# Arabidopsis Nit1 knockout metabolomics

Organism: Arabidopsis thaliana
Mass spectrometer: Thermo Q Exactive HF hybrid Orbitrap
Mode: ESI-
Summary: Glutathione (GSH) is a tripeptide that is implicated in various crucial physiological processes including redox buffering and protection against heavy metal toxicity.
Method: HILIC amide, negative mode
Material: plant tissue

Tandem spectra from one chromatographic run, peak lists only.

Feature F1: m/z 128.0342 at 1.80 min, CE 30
# high (over 40%)
128.0343
# low (up to 10%)
51.1354

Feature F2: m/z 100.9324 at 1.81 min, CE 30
# high (over 40%)
100.9324
# low (up to 10%)
59.0125, 71.0124, 73.0280, 79.0996

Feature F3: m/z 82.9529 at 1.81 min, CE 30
# high (over 40%)
82.9529
# low (up to 10%)
66.9579

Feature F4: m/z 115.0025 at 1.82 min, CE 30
# high (over 40%)
71.0126
# mid (10 to 40%)
115.0027
# low (up to 10%)
72.9239, 95.3185, 96.1722, 100.8423, 111.4884

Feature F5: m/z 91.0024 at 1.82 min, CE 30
# high (over 40%)
51.8827, 52.2019, 52.7924, 55.4516, 61.8015, 73.3878, 85.3295

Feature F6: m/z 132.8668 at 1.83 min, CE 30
# high (over 40%)
132.8669
# low (up to 10%)
61.9288, 71.0126, 81.3460, 111.7539

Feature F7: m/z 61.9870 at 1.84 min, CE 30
# high (over 40%)
61.9870

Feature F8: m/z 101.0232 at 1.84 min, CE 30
# high (over 40%)
59.0123, 73.0284, 73.8847, 92.8995

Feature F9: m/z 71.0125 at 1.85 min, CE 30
# high (over 40%)
71.0125
# low (up to 10%)
53.0020, 65.6316

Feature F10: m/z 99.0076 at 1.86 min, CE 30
# high (over 40%)
71.0125
# mid (10 to 40%)
99.0075

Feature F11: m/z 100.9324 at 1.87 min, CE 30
# high (over 40%)
100.9324
# low (up to 10%)
59.0125, 65.8987, 73.0283

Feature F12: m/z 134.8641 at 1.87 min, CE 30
# high (over 40%)
134.8644
# mid (10 to 40%)
134.8937
# low (up to 10%)
134.8385
